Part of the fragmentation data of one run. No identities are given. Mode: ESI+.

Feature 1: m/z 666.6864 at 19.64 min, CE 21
81.9275 13
102.1276 100
103.1311 16
141.1318 11
155.8486 11
324.0396 12
357.6671 14
566.5705 15

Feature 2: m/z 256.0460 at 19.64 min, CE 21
125.1072 9
157.0793 8
194.0092 59
256.0460 100

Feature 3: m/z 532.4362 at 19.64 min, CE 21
78.0445 30
114.0026 35
142.0585 31
142.1224 100
214.8407 31
216.9702 32
354.2223 37
482.8412 37

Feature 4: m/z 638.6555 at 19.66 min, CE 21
96.0391 11
102.1276 100
103.1311 17
189.0369 10
236.8851 14
323.9422 10
324.8224 10
407.4224 10
538.5391 13
552.2874 11

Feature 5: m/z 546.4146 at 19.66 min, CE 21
84.1015 41
113.1099 38
134.9105 36
156.1381 100
498.4159 43

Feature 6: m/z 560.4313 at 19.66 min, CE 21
64.9774 100
72.9784 78
84.9672 100
132.9566 92
172.9418 87
286.2693 97
471.9256 84

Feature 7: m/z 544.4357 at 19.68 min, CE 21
88.1126 51
126.0772 45
156.8730 44
173.0961 50
223.1026 46
227.0831 100
413.7436 45

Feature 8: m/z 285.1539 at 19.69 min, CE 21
63.0889 8
70.9371 8
116.9660 42
159.0130 52
201.0595 41
241.0916 32
243.1069 64
285.1534 100

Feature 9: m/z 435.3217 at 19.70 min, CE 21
146.8741 30
241.8661 24
301.3450 28
305.2549 25
435.3249 100

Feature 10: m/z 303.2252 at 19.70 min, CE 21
88.1120 13
102.1277 100
237.1162 7
285.7044 7

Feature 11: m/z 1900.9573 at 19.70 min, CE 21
151.3045 87
255.8933 92
367.0663 85
375.8271 96
745.4221 100
879.2977 97
907.5069 94
1170.2916 96
1423.8914 93
1426.9589 90

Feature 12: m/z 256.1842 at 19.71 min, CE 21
88.0756 1
125.1071 1
194.0092 4
256.1840 100

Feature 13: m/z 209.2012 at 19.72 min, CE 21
149.0233 3
167.0340 1
209.2010 100

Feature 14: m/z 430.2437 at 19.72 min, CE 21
60.0808 22
80.8995 8
82.8692 7
158.9639 100
176.8297 8
257.0548 7
314.3258 6
343.6659 7
430.2424 87

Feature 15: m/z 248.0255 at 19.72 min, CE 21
112.1495 4
141.0726 4
171.9215 5
174.9729 17
220.2394 5
248.0254 100

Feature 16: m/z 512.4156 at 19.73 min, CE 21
68.9457 53
72.0154 55
89.0599 96
178.9243 55
253.2590 52
327.2025 55
448.6743 53
448.8601 58
448.9010 53
512.4192 100

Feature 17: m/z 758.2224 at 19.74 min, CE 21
149.0447 7
281.0518 13
299.0616 27
341.0183 9
355.0701 14
359.0292 15
415.0370 18
429.0883 15
503.1064 17
758.2214 100

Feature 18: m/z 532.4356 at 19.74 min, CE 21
96.1282 76
106.0737 87
141.9694 99
351.1291 79
367.4108 90
499.3589 100

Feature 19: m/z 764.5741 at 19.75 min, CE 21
102.1277 100
764.5742 36

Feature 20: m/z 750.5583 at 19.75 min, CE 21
88.1120 100
750.5583 63

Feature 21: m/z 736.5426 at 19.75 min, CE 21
187.8833 3
318.3261 4
366.4268 3
445.8259 3
495.2669 3
551.3278 7
607.3893 13
663.4540 16
722.7399 4
736.5425 100

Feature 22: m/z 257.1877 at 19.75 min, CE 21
89.9268 1
129.9908 1
130.9818 1
146.0283 1
178.1457 1
179.1257 1
194.0093 1
195.0123 3
257.1875 100

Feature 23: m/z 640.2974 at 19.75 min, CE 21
102.1276 100
103.1311 23
109.8854 18
250.1240 20
289.0151 15
323.2359 16
341.7298 17

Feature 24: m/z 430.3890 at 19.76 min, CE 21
60.0808 22
64.9775 11
74.9269 6
158.9639 100
355.8775 6
425.8756 6

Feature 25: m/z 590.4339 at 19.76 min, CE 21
70.8859 13
97.9453 17
102.1276 100
118.0122 14
196.8717 14
381.9969 17
446.3083 17
590.4290 26

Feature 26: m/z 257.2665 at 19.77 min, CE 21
58.9643 1
96.9322 1
131.8275 1
134.8970 1
156.1548 1
195.0124 3
196.0062 1
217.1986 1
257.2669 100

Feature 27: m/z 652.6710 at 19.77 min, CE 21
75.0029 7
88.1120 100
109.1280 7
115.8808 6
227.1372 7
295.7595 6
407.7127 7
439.6694 7
593.5996 8
652.6705 24

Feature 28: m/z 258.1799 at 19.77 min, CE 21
61.9199 3
136.8745 3
153.0550 3
154.8219 3
184.9473 3
196.0051 5
211.2047 3
213.9226 3
258.1790 100

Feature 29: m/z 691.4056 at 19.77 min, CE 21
101.0840 85
301.0753 100
368.8880 86
413.3280 86
459.0466 94

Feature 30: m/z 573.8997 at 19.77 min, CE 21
83.0171 79
88.1120 90
95.9991 67
99.9875 100
128.8477 68
363.6891 66
517.9332 71

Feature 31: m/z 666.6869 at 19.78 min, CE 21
102.1277 100
327.3394 6
367.7097 8
453.5540 6
498.2763 9
504.1234 6
516.2010 6
553.3401 6
565.5657 17
666.6871 24

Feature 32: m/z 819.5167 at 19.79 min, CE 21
156.1746 100
207.8264 52
367.2759 41
489.5333 43
810.5400 51

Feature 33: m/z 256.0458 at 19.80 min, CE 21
125.1071 13
194.0092 66
256.0459 100

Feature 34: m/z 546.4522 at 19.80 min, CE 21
64.9774 26
156.1385 100
158.9643 27
191.9343 26
229.0815 27
249.0248 26
252.9818 24
264.0908 26
394.1759 24
513.3964 25

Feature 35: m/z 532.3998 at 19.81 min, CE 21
77.1078 20
142.1227 100
215.1913 20
236.0431 23
315.7762 17
475.1334 21

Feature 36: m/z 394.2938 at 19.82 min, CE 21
81.1100 51
91.0529 39
92.0432 40
149.9476 40
150.0267 50
151.0276 58
209.1170 100
216.0634 50
361.6819 42

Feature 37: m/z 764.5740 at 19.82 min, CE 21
87.9698 18
102.1277 100
103.1312 49
202.0886 31
254.8096 18
389.1819 18
548.3130 20

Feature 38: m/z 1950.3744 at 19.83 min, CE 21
151.1550 92
177.7253 83
202.9749 83
370.8470 87
482.1025 82
569.9934 89
624.7429 90
731.9936 82
1442.7939 93
1547.3085 100

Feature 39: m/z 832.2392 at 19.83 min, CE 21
149.0450 10
221.0848 13
281.0509 10
299.0620 16
333.2173 7
355.0698 38
415.0369 8
594.9141 8
781.5206 8
832.2389 100

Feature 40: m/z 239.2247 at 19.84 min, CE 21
102.1277 100
135.0177 8
138.0170 8
165.0318 8
179.1191 10
200.1663 8
216.1017 8

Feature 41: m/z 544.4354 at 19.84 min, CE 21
59.9006 60
74.9211 55
227.0831 100
393.6778 56
453.1884 63
477.7549 66

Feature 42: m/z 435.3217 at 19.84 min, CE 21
59.0851 28
216.9176 31
282.2083 31
313.1817 35
375.0156 29
416.2905 30
435.3252 100

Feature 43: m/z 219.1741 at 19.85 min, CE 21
73.0467 3
177.0909 3
219.1742 100

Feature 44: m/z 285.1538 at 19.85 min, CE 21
80.9481 8
81.8861 9
116.9662 34
159.0131 50
187.9073 9
201.0603 44
239.2712 10
241.0912 36
243.1071 72
285.1538 100

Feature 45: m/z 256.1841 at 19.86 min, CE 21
88.0756 1
125.1071 1
194.0092 4
256.1840 100

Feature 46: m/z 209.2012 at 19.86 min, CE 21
127.1227 1
149.0232 3
209.2010 100

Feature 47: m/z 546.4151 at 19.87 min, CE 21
121.8909 47
156.1385 100
276.0616 48
366.6652 52
524.8329 56
531.7471 47

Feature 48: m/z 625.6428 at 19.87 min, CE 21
88.1121 100
89.1155 21
107.9800 12
127.1253 17
237.8332 13
317.6578 14
349.7344 13
513.2556 39
569.3174 16
625.6408 40

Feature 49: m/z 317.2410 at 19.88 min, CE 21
50.0791 6
68.0832 7
84.9492 7
89.0126 7
90.1167 7
102.1278 100
149.0596 6

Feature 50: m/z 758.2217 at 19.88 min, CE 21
239.0951 8
281.0511 19
299.0616 29
341.0181 15
355.0702 11
359.0296 10
415.0359 12
429.0887 15
503.1058 12
758.2218 100

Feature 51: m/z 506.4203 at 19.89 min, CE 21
58.9409 77
59.5476 100
60.7356 92
66.7959 88
69.7105 88
96.5555 98
127.7730 92
315.4762 93
360.4956 88
409.6172 99

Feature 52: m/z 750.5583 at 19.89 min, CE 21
88.1120 100
750.5583 59

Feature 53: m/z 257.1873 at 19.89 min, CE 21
94.0588 1
96.9921 1
166.1700 1
182.0752 1
194.0087 1
195.0126 2
196.0050 1
257.1876 100

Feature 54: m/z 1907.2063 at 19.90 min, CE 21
237.3283 80
255.0366 69
332.2712 100
467.9738 67
601.9119 78
627.0334 66
1162.9857 74
1433.1594 66
1547.3209 79
1896.7075 85

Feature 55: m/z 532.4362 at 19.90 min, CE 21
79.0485 26
85.9622 25
142.1226 100
151.9685 23

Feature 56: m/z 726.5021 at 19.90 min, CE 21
102.1278 100
212.0035 23
217.0121 21
254.0438 22
556.3317 25
585.2601 20
726.4987 28

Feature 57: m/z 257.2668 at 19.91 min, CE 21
53.0716 1
108.8900 1
142.0899 1
170.9034 1
195.0130 2
196.0050 1
257.2668 100

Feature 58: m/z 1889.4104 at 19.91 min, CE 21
179.8726 86
196.5482 74
384.5401 74
620.5597 75
989.8020 100
1048.6517 81

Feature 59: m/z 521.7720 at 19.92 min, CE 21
224.7498 23
236.2696 26
330.8449 100
344.1860 22
354.2228 22
521.7703 75

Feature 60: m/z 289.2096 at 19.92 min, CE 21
88.1121 100
116.1287 12
269.8486 11
280.0975 11

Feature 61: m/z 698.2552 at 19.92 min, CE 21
221.0847 50
239.0952 29
295.1051 44
369.1211 26
371.1563 27
509.5019 24
572.9532 26
590.8227 23
624.7292 25
698.2564 100

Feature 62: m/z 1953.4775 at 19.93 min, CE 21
156.3436 63
157.3673 66
445.3464 68
495.6326 70
510.5742 71
614.5442 72
637.9981 75
946.6668 100

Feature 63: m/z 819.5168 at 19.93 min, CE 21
116.0522 60
156.1748 100
179.2073 63
265.1527 57
429.2401 73
575.1319 60
639.8472 68

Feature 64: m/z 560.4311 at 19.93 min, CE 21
64.0075 43
158.9642 81
170.1538 100
172.0866 41
183.8058 45
391.4560 45
480.2333 46

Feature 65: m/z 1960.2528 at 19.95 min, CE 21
160.9779 94
217.6177 85
328.4208 92
334.8323 98
363.2696 86
627.6544 98
1595.3499 100
1671.4158 99

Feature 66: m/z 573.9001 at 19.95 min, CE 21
112.0006 91
146.9720 88
183.2117 89
343.4118 100

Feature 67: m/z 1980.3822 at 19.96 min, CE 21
166.8321 77
168.4141 84
225.9956 87
229.2083 100
240.9785 85
288.8291 91
317.4666 79
516.8715 92
753.8107 90

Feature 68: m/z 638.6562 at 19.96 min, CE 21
98.9551 17
102.1241 17
102.1276 100
103.1309 29
140.0791 17
251.0973 14
291.7939 13
538.5403 15
551.2230 15

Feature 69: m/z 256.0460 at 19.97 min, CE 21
125.1074 11
194.0094 67
256.0461 100

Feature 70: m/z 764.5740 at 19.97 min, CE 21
102.1277 100
764.5742 35

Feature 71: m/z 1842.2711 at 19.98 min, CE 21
168.2746 99
177.7092 85
178.2659 98
233.9907 90
265.1646 88
266.1919 87
860.3660 89
1449.8221 92
1500.5935 100

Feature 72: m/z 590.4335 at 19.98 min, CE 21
102.1276 100
173.0786 14
218.0988 14
221.0357 14
590.4299 34

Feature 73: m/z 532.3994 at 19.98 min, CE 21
115.0268 33
140.1727 29
142.1227 100
353.1124 30
409.0039 27
437.9642 30

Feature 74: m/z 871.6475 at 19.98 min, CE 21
137.0486 10
138.8230 12
141.0815 11
171.1368 11
198.1366 10
209.2012 100
324.8088 10
498.0109 12
705.4999 12
871.6461 14

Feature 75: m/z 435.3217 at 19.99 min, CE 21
102.9565 25
138.8241 28
150.9947 25
154.9153 30
240.8810 29
435.3249 100

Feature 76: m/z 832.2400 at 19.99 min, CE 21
170.1897 12
239.0952 11
281.0518 13
299.0624 14
304.1870 8
355.0705 54
433.4250 8
746.7129 7
773.1724 7
832.2374 100

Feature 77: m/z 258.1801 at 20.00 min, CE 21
104.1176 3
196.0048 6
207.1885 3
258.1790 100

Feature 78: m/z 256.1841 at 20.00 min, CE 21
125.1072 1
194.0093 4
256.1840 100

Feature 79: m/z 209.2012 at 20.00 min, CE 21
149.0232 3
209.2010 100

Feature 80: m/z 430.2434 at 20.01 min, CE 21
57.9244 10
60.0809 20
64.9774 13
125.0418 9
158.9641 100
203.8325 9
353.1043 9
355.8620 8
393.2369 11
430.2426 84

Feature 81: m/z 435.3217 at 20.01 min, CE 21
75.9060 100
80.8754 99
87.9956 100
149.0235 89
222.9445 95

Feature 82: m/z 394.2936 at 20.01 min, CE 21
68.0684 48
70.1012 48
150.0268 84
209.1176 100

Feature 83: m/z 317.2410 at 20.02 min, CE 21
73.9417 8
81.9874 8
96.0421 7
102.1277 100
197.8237 8

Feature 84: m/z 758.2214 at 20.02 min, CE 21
149.0450 7
281.0516 14
299.0617 32
341.0177 9
355.0698 12
359.0284 16
415.0363 11
429.0892 9
503.1060 10
758.2218 100

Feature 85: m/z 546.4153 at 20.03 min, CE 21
79.9939 37
80.9229 37
104.0212 38
156.1383 100
394.1601 35

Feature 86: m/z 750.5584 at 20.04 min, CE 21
88.1120 100
750.5582 61

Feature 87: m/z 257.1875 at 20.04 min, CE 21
107.1290 1
194.0096 1
195.0123 3
196.0054 2
257.1875 100

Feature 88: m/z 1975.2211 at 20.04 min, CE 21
151.7865 65
202.0886 100
218.3122 63
707.1216 62
1784.3840 77

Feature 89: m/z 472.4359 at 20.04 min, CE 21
58.9813 34
61.0833 34
61.9554 39
62.0414 31
102.1276 100
137.9622 33
189.9212 42
310.2103 35

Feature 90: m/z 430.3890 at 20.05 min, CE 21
60.0809 14
64.9776 9
98.9844 12
130.8258 8
152.9003 7
158.9639 100
288.3282 8
311.9207 7
430.3875 13

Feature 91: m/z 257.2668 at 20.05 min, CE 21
128.9196 1
146.1222 1
168.1307 1
194.0098 2
195.0128 2
209.1279 1
257.2668 100

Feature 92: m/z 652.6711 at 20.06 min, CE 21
88.1120 100
108.1110 8
243.0101 7
322.3912 8
359.7317 7
374.2269 7
498.8786 6
564.8892 7
565.5683 14
652.6722 18

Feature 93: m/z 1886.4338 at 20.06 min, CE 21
218.8314 92
247.3413 88
257.2567 89
306.1422 88
311.9441 92
679.2292 95
700.6392 100

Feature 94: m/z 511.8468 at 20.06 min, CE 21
73.0308 46
81.0220 47
268.8213 47
327.2023 100
383.9208 45
421.3594 51
439.5255 50

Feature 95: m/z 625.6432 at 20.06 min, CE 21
69.9144 22
79.9116 20
88.1121 100
102.8554 19
222.0894 19
359.9056 19
513.2557 52
569.3220 25
625.6427 40

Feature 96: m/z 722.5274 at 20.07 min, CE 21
106.9952 3
132.0236 3
181.2226 2
224.8044 3
495.2649 9
551.3292 21
607.3898 25
608.3952 3
663.4524 29
722.5269 100

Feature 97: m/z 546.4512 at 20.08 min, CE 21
67.9357 28
155.1511 26
156.1385 100
170.0525 34
197.2285 26
229.0825 34
240.9934 31
370.0810 35

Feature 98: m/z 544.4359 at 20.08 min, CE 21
64.0918 60
227.0841 100
291.2788 58
326.3672 63
405.1738 67
408.6965 61
477.4092 62

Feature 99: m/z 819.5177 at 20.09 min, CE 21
109.9320 48
130.1644 50
145.9221 54
156.1750 100
181.9097 55
297.9612 54
360.2434 64
681.5378 63

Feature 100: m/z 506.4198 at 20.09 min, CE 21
102.1278 100
104.0783 75
121.0870 82
224.7746 79
228.2600 73
311.3215 82

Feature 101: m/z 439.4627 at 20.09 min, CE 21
135.8772 99
312.3900 87
352.0090 100

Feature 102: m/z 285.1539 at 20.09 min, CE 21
116.9661 36
159.0133 58
178.1238 9
201.0601 40
226.8849 8
241.0909 30
243.1069 68
260.9341 8
272.9508 8
285.1541 100

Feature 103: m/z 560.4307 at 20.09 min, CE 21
63.9605 29
170.1543 100
173.7255 31
200.3191 29
278.3860 26
466.3346 28

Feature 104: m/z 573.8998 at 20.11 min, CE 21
102.1275 100
158.9640 98
301.7509 80
316.2412 88
361.1460 82
410.2234 90
434.8765 92

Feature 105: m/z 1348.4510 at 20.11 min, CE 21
337.0972 100
620.3079 80
737.2767 79
771.3618 78
817.6075 79
833.3096 81
1205.1097 84

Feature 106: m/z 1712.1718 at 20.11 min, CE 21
216.9332 77
226.0511 88
339.2156 82
410.8539 82
504.0571 77
788.6846 80
1139.0609 85
1347.9270 100
1438.8844 97
1479.2905 94

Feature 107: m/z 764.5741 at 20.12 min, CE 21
102.1277 100
764.5740 38

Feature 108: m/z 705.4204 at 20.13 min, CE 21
78.0672 84
150.8824 91
355.0416 100
696.7892 99

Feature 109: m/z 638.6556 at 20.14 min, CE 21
102.1277 100
146.8409 15
182.9823 15
257.1606 18
381.7347 15
389.4687 16

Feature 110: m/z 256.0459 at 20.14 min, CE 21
125.1073 11
194.0094 50
256.0461 100

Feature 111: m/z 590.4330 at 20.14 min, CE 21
73.0440 15
82.9452 15
102.1277 100
105.8897 15
278.1047 17
330.8441 35
507.0581 18
590.4321 21

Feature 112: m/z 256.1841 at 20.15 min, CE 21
125.1075 1
157.0794 1
194.0093 4
256.1841 100

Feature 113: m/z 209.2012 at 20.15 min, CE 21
149.0233 4
167.0337 1
209.2011 100

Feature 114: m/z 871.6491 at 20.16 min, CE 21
163.8911 35
209.2009 100
210.2052 38
400.8610 31
436.7117 27
514.1245 29

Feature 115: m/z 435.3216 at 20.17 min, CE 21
83.9503 24
170.0287 24
191.8823 23
230.0607 24
435.3244 100

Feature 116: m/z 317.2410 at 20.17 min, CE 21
102.1277 100
155.1254 8
297.0765 9
314.2558 9

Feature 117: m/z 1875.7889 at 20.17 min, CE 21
154.9645 83
163.4356 77
166.6117 76
192.8347 74
240.5842 77
247.7336 75
313.1341 78
835.9025 71
1035.9789 81
1797.1721 100

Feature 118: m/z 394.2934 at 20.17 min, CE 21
70.8873 44
90.8997 51
149.0235 76
209.1173 100

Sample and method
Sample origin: Homo sapiens; human cytomegalovirus
Instrument: Thermo Orbitrap Exploris 240
Time: 72 hours post infection
Treatment: HCMV infection with vehicle (water)
Material: cultured primary fibroblast cells
Method: positive mode, reversed phase C18
Strain: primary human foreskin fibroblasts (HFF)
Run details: dna synthesis inhibtor: H20 Time
Dataset: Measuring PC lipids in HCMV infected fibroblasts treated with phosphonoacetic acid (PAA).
